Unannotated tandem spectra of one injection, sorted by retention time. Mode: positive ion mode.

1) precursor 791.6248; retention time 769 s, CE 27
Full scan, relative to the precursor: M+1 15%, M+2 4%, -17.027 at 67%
184.0721 100
185.0756 31
186.0764 21
86.0960 4
791.6218 3
187.0798 2

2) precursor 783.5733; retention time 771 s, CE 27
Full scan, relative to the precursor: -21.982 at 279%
184.0720 100
600.5571 27
724.5497 22
185.0756 12
146.9808 10
86.0960 8
599.5518 8
600.5007 6
598.5496 4
723.5460 3
335.2555 3
578.5188 2

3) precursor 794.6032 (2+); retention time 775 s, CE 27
735.5257 100
794.5997 65
611.5352 18
184.0720 17
589.5509 15
146.9809 12
86.0959 9
173.5018 9
577.5152 4
164.0070 4
494.3877 3
751.5525 3
81.7238 3
186.0763 3

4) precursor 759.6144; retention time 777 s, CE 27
184.0722 100
86.0961 3

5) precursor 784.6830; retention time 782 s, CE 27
184.0722 100
337.2714 28
448.3522 8
95.0851 4
86.0960 4
81.0695 3
121.1005 3
109.1006 3
107.0850 3
725.5624 3
119.0849 2
135.1161 2
601.5671 2
147.1161 2

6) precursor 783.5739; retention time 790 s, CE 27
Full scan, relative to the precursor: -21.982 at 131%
184.0721 100
600.5632 27
724.5555 27
185.0757 12
86.0960 7
146.9809 6
740.5585 4
620.6026 2

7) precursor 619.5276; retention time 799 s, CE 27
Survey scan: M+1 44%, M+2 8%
619.5231 100
234.2204 2
235.2236 1
601.5695 1
264.2664 1
265.2701 1

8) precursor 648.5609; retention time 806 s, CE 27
442.2922 100
441.2889 49
592.3959 35
347.1748 25
348.1781 22
386.2302 12
147.1159 11
291.1124 10
385.2264 10

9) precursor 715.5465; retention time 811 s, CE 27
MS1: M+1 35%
647.5544 100
90.9762 5

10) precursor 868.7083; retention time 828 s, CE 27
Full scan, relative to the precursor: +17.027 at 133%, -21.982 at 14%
868.7026 100
184.0721 41
612.4638 5
319.2220 3
577.5082 3
576.5035 3
640.4927 2
293.2070 2
317.2069 2
320.2258 2
611.4615 2
86.0959 2
586.4495 2
553.5085 2

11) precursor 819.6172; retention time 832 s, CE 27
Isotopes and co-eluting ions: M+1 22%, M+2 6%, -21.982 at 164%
819.6117 100
184.0721 23
185.0755 7
91.0667 4
186.0761 3
91.0702 1
86.0960 1
539.4047 1
707.3610 1
187.0803 1
406.4586 1
361.4182 1

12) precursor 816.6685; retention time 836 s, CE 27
184.0720 100
519.4373 35
599.4993 16
95.0850 4
109.1006 3
86.0960 3
81.0695 3
263.2351 3
545.4529 2
183.1732 2

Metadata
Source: Helicoverpa armigera
MS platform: Thermo Fusion Tribrid Orbitrap
Study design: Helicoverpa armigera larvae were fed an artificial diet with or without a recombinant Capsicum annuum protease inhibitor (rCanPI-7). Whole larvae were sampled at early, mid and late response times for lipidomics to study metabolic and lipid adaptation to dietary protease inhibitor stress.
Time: late response (48 h)
Method: positive mode
Medium: artificial diet
Material: whole larvae
Treatment: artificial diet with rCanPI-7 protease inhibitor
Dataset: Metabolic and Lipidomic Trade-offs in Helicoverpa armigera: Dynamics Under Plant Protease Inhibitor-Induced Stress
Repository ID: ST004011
